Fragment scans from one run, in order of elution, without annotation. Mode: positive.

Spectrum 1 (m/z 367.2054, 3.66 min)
(137.044 100)
(365.251 23)
(347.169 18)
(184.069 13)
(365.202 10)
(147.080 8)
(138.047 8)
(348.201 7)
(350.240 7)
(348.147 7)
(347.232 6)
(290.206 6)
(349.231 6)
(291.204 6)
(177.110 6)
(302.158 6)
(178.122 6)
(274.144 5)
(95.090 5)
(147.122 5)
(306.171 5)
(217.088 5)
(336.193 5)
(107.049 5)
(320.185 5)
(332.218 5)
(310.177 5)
(194.158 5)

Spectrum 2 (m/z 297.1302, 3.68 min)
(268.201 100)
(186.147 76)
(168.140 71)
(184.131 49)
(266.187 26)
(295.215 25)
(268.165 23)
(137.048 18)
(184.081 16)
(225.156 16)
(297.132 12)
(194.154 12)
(225.129 12)
(176.077 11)
(235.137 11)
(252.164 11)
(150.129 10)
(181.069 10)
(131.087 10)
(205.133 9)
(240.186 9)
(190.123 9)
(119.089 9)
(105.068 9)
(196.114 9)
(162.097 9)
(205.099 9)
(280.161 9)

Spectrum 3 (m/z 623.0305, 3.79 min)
(623.033 100)
(540.004 92)
(558.018 34)
(477.989 32)
(475.992 22)
(455.987 21)
(393.968 21)
(413.974 12)
(331.954 11)
(415.970 11)
(541.011 9)
(351.958 9)
(289.944 8)
(329.956 6)
(184.073 6)
(291.942 6)
(353.952 5)
(457.981 5)
(478.983 5)
(373.966 5)
(371.972 4)
(564.310 4)
(269.941 4)
(395.972 4)
(274.926 4)
(559.028 4)
(287.943 3)
(411.965 3)

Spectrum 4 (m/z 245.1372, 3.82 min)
(128.143 100)
(135.079 69)
(186.182 58)
(107.089 45)
(117.067 42)
(188.162 35)
(184.183 33)
(226.181 24)
(139.116 21)
(107.052 20)
(125.099 19)
(199.100 18)
(109.103 18)
(187.188 17)
(141.142 16)
(171.128 16)
(153.126 15)
(118.068 15)
(163.081 15)
(184.116 12)
(119.050 12)
(188.140 12)
(200.133 12)
(188.095 12)
(117.087 11)
(121.103 11)
(137.091 11)
(139.055 11)

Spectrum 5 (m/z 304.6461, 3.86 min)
(184.075 100)
(210.195 85)
(104.107 39)
(302.239 36)
(137.046 33)
(259.140 33)
(197.081 31)
(216.980 25)
(257.132 25)
(286.178 23)
(269.105 23)
(261.094 22)
(247.088 21)
(231.094 20)
(167.152 19)
(239.109 18)
(242.201 18)
(287.125 18)
(95.081 17)
(240.098 17)
(302.213 17)
(267.188 16)
(260.135 15)
(184.037 15)
(303.126 15)
(134.063 15)
(147.076 15)
(191.071 14)

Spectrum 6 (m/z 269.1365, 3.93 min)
(225.122 100)
(182.118 54)
(197.129 31)
(137.097 21)
(267.199 21)
(140.107 21)
(112.113 18)
(154.121 16)
(221.128 15)
(153.135 13)
(104.105 13)
(137.052 12)
(224.105 12)
(184.070 11)
(95.083 11)
(113.037 11)
(196.101 10)
(236.170 10)
(124.087 9)
(222.208 8)
(179.148 8)
(178.122 8)
(234.165 8)
(105.074 7)
(165.089 7)
(119.087 7)
(177.139 7)
(149.104 7)

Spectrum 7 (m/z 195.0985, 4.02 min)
(163.040 100)
(135.044 37)
(107.043 12)
(135.020 11)
(133.015 7)
(132.083 7)
(167.085 7)
(123.071 6)
(121.100 6)
(139.069 6)
(124.091 5)
(115.044 5)
(108.058 5)
(135.120 5)
(179.027 4)
(143.081 4)

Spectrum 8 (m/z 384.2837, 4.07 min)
(384.282 100)
(293.207 28)
(198.157 19)
(139.112 13)
(223.133 11)
(211.136 8)
(311.225 7)
(151.111 7)
(195.140 7)
(382.256 7)
(294.213 6)
(366.282 6)
(184.070 6)
(332.222 6)
(165.130 6)
(275.198 5)
(107.087 5)
(270.177 5)
(155.107 5)
(382.228 5)
(252.164 5)
(153.094 5)
(181.124 5)
(163.115 4)
(366.218 4)
(110.067 4)
(179.104 4)
(100.113 4)

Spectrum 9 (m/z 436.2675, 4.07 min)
(124.039 100)
(436.264 25)
(123.054 20)
(184.073 13)
(434.254 11)
(137.048 10)
(434.226 9)
(136.057 7)
(193.118 7)
(211.130 6)
(107.088 6)
(314.170 6)
(125.044 6)
(434.301 6)
(95.083 6)
(163.110 6)
(176.107 6)
(105.072 5)
(390.218 5)
(328.182 5)
(165.121 5)
(166.063 5)
(112.075 5)
(291.166 5)
(109.100 5)
(184.048 5)
(317.108 5)
(119.074 5)

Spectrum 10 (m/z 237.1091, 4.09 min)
(191.154 100)
(219.150 65)
(135.091 53)
(109.076 45)
(192.164 24)
(121.076 24)
(149.107 19)
(108.065 17)
(107.062 15)
(125.068 15)
(220.149 12)
(133.078 10)
(175.128 9)
(191.113 9)
(122.082 9)
(117.069 9)
(148.102 9)
(104.054 8)
(95.055 7)
(123.071 7)
(138.052 7)
(192.116 7)
(105.032 7)
(201.138 7)
(137.013 6)
(123.096 6)
(150.127 6)
(189.038 5)

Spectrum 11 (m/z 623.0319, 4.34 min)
(540.006 100)
(623.031 99)
(477.988 42)
(558.017 35)
(475.994 23)
(393.964 20)
(455.981 19)
(413.977 15)
(331.954 13)
(415.975 13)
(351.958 11)
(184.071 9)
(541.009 9)
(289.943 6)
(269.937 6)
(248.986 5)
(333.946 5)
(457.992 5)
(478.988 5)
(353.953 5)
(395.965 5)
(125.991 5)
(290.925 5)
(329.961 5)
(354.946 4)
(274.929 4)
(311.946 4)
(561.277 4)

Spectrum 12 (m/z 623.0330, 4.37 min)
(623.032 100)
(540.004 96)
(477.992 43)
(558.019 37)
(393.970 26)
(415.975 22)
(455.985 19)
(475.996 16)
(541.011 16)
(413.976 15)
(561.282 10)
(331.953 10)
(351.960 9)
(395.967 9)
(457.983 8)
(184.075 8)
(351.213 7)
(289.942 7)
(287.945 6)
(353.953 6)
(352.945 5)
(373.963 5)
(104.106 5)
(269.934 5)
(333.945 5)
(478.983 5)
(290.928 4)
(329.961 4)

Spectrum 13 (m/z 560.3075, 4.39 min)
(428.263 100)
(429.269 25)
(427.267 12)
(410.253 7)
(430.268 7)
(184.076 4)
(295.221 2)
(411.249 2)
(429.195 2)
(311.217 2)
(558.321 2)
(558.284 2)
(211.140 2)
(137.041 2)
(558.363 1)
(246.179 1)
(223.135 1)
(382.268 1)
(280.125 1)
(277.220 1)
(283.143 1)
(543.230 1)
(187.082 1)
(364.244 1)
(199.105 1)
(294.167 1)
(359.173 1)
(151.110 1)

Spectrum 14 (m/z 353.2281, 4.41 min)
(334.235 100)
(353.227 62)
(288.195 36)
(335.240 21)
(306.204 15)
(289.198 9)
(206.116 6)
(179.128 6)
(178.121 6)
(204.135 5)
(351.188 4)
(122.058 4)
(260.197 3)
(336.241 3)
(247.085 3)
(123.066 3)
(307.205 3)
(131.085 2)
(192.134 2)
(205.144 2)
(136.079 2)
(160.111 2)
(137.083 2)
(149.074 2)
(177.122 2)
(229.076 2)
(184.075 2)
(162.091 2)

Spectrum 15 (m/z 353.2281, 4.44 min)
(353.228 100)
(334.234 47)
(288.194 17)
(335.235 9)
(247.086 8)
(351.173 6)
(287.120 4)
(105.070 4)
(306.196 4)
(149.096 4)
(136.077 4)
(184.068 4)
(289.192 3)
(307.216 3)
(179.135 3)
(231.166 3)
(137.046 3)
(264.160 2)
(351.270 2)
(119.080 2)
(336.239 2)
(128.138 2)
(205.153 2)
(204.141 2)
(159.116 2)
(131.087 2)
(269.112 2)
(122.059 2)

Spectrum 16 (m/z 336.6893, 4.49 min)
(137.045 100)
(184.074 80)
(104.108 23)
(158.116 10)
(258.111 10)
(184.133 9)
(138.048 7)
(334.278 6)
(318.241 6)
(109.064 5)
(185.077 5)
(140.105 5)
(124.998 5)
(288.199 4)
(306.206 4)
(149.093 3)
(334.234 3)
(317.220 3)
(97.101 3)
(136.066 3)
(320.187 3)
(105.064 3)
(320.213 3)
(123.085 3)
(181.107 3)
(195.113 3)
(110.028 3)
(147.079 3)

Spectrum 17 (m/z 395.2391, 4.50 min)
(395.237 100)
(137.045 52)
(393.223 43)
(293.211 29)
(307.222 23)
(325.239 16)
(393.279 15)
(151.111 15)
(133.098 11)
(173.109 10)
(275.206 9)
(137.018 9)
(115.112 8)
(209.156 8)
(137.098 8)
(348.225 8)
(109.100 8)
(375.224 7)
(393.169 7)
(95.084 7)
(189.098 7)
(377.244 6)
(155.101 6)
(380.304 6)
(286.143 6)
(191.145 5)
(181.120 5)
(184.076 5)

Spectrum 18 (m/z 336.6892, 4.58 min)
(137.045 100)
(184.073 92)
(104.108 21)
(318.241 16)
(319.232 11)
(334.235 8)
(138.040 8)
(291.233 7)
(291.203 7)
(173.124 6)
(125.000 6)
(273.185 6)
(320.223 6)
(147.086 5)
(157.098 5)
(151.109 5)
(320.170 4)
(317.193 4)
(147.120 4)
(165.091 4)
(306.199 4)
(152.112 4)
(319.167 3)
(259.171 3)
(335.175 3)
(161.128 3)
(159.115 3)
(302.166 3)

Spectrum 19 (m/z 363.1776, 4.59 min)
(320.254 100)
(274.219 48)
(363.175 44)
(336.254 41)
(292.224 41)
(334.234 32)
(321.263 22)
(346.269 18)
(182.131 18)
(346.221 14)
(246.220 12)
(275.211 10)
(361.238 9)
(120.075 8)
(337.257 8)
(136.068 7)
(107.085 7)
(318.235 7)
(137.054 6)
(316.214 6)
(345.226 6)
(161.135 6)
(250.154 6)
(347.218 6)
(274.151 6)
(292.163 6)
(344.193 6)
(146.099 6)

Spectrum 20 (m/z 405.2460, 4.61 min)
(137.045 100)
(136.061 19)
(138.048 7)
(376.246 4)
(403.252 3)
(184.072 2)
(403.212 2)
(123.085 2)
(143.088 2)
(113.092 1)
(151.111 1)
(185.131 1)
(387.213 1)
(388.266 1)
(199.108 1)
(358.237 1)
(377.244 1)
(234.184 1)
(353.245 1)
(239.126 1)
(138.024 1)
(186.095 1)
(208.146 1)
(175.108 1)
(390.230 1)
(110.034 1)
(358.202 1)
(237.128 1)

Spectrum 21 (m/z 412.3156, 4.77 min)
(412.316 100)
(198.159 16)
(298.215 16)
(321.237 11)
(173.119 8)
(275.202 7)
(196.209 7)
(293.211 7)
(410.307 6)
(200.161 6)
(394.310 6)
(282.177 6)
(100.109 5)
(223.145 5)
(410.227 5)
(191.145 4)
(121.102 4)
(280.185 4)
(410.260 4)
(107.084 4)
(155.114 4)
(339.254 4)
(201.135 4)
(114.067 4)
(322.243 4)
(149.094 3)
(193.117 3)
(163.104 3)

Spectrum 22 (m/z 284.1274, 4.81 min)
(105.033 100)
(106.037 10)
(241.181 9)
(282.221 5)
(104.998 3)
(224.108 2)
(242.192 2)
(208.058 2)
(282.188 2)
(159.087 2)
(212.140 2)
(143.081 2)
(238.142 2)
(121.066 1)
(135.117 1)
(117.068 1)
(240.164 1)
(180.067 1)
(182.112 1)
(213.161 1)
(284.132 1)
(181.106 1)
(184.106 1)
(204.153 1)
(243.203 1)
(148.045 1)
(235.047 1)
(199.131 1)

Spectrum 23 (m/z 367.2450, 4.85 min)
(334.236 100)
(367.243 46)
(288.193 35)
(348.261 22)
(335.237 19)
(295.225 16)
(306.202 12)
(250.145 11)
(289.196 10)
(212.173 8)
(147.114 8)
(206.123 8)
(149.099 8)
(365.283 7)
(278.215 7)
(198.195 7)
(168.141 7)
(275.205 7)
(260.198 6)
(335.186 6)
(137.052 6)
(184.073 6)
(212.132 6)
(109.060 6)
(107.079 6)
(184.183 6)
(136.079 5)
(319.246 5)

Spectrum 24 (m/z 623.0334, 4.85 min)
(540.007 100)
(623.032 97)
(558.016 37)
(477.989 35)
(393.971 21)
(475.990 21)
(455.986 18)
(415.969 14)
(413.978 14)
(184.072 12)
(541.007 12)
(351.955 11)
(331.952 11)
(353.950 7)
(478.980 6)
(457.987 6)
(391.977 6)
(287.950 6)
(289.948 5)
(395.961 5)
(329.960 5)
(539.879 5)
(373.970 5)
(137.049 4)
(290.936 4)
(352.945 4)
(477.003 4)
(411.984 4)

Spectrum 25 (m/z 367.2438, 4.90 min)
(367.243 100)
(334.234 19)
(288.196 10)
(347.269 9)
(365.229 7)
(196.134 6)
(335.239 5)
(346.269 5)
(200.164 5)
(303.212 5)
(347.229 4)
(226.185 4)
(154.120 4)
(180.135 3)
(184.076 3)
(295.225 3)
(128.139 3)
(318.240 3)
(171.086 3)
(247.087 2)
(173.094 2)
(154.156 2)
(131.083 2)
(182.158 2)
(178.118 2)
(145.099 2)
(195.097 2)
(349.240 2)

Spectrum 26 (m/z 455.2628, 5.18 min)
(455.260 100)
(159.028 20)
(137.046 4)
(117.066 2)
(410.255 2)
(453.293 2)
(184.069 2)
(293.215 2)
(184.135 1)
(437.297 1)
(133.098 1)
(319.225 1)
(136.063 1)
(368.365 1)
(296.294 1)
(438.308 1)
(135.085 1)
(437.243 1)
(424.287 1)
(410.194 1)
(297.300 1)
(95.085 1)
(452.305 1)
(452.443 1)
(218.122 1)
(453.224 1)
(142.125 1)
(437.217 1)

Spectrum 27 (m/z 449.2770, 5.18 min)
(153.040 100)
(123.056 13)
(150.075 10)
(154.025 8)
(124.041 8)
(296.294 4)
(110.035 3)
(431.261 3)
(279.228 3)
(183.135 3)
(367.364 2)
(152.060 2)
(446.301 2)
(141.127 2)
(251.237 2)
(184.079 2)
(95.089 2)
(136.011 2)
(151.076 1)
(121.102 1)
(261.219 1)
(137.045 1)
(169.156 1)

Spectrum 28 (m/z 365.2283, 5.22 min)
(365.228 100)
(336.256 13)
(265.134 12)
(346.269 12)
(303.210 9)
(181.089 9)
(318.235 9)
(363.296 9)
(109.104 8)
(154.125 7)
(334.229 7)
(157.106 6)
(363.223 6)
(211.075 6)
(264.125 6)
(159.119 6)
(216.103 5)
(308.222 5)
(315.203 5)
(332.264 5)
(189.050 5)
(245.059 5)
(291.218 5)
(139.074 5)
(249.170 5)
(195.096 5)
(219.112 5)
(107.048 5)

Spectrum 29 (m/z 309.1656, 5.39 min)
(309.164 100)
(105.071 13)
(291.191 12)
(119.081 10)
(221.150 10)
(264.119 10)
(184.069 9)
(152.063 8)
(234.148 8)
(249.157 8)
(193.112 8)
(192.142 7)
(292.239 7)
(262.147 7)
(177.128 7)
(147.071 7)
(247.192 6)
(129.071 6)
(234.181 6)
(254.182 6)
(265.178 6)
(250.216 6)
(290.213 6)
(111.079 6)
(131.090 6)
(97.067 6)
(121.100 6)
(126.101 6)

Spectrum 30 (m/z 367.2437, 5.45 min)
(319.237 100)
(365.228 81)
(310.272 74)
(367.246 71)
(291.238 60)
(259.166 29)
(320.237 28)
(287.161 26)
(213.163 24)
(277.179 23)
(135.079 22)
(311.272 19)
(231.173 18)
(269.151 16)
(133.101 16)
(161.132 16)
(321.245 15)
(305.175 15)
(209.132 14)
(292.246 14)
(117.069 13)
(175.109 13)
(241.151 13)
(182.055 12)
(145.101 12)
(189.091 12)
(223.147 12)
(196.057 11)

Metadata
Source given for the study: animalia
Mass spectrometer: maXis
Preparation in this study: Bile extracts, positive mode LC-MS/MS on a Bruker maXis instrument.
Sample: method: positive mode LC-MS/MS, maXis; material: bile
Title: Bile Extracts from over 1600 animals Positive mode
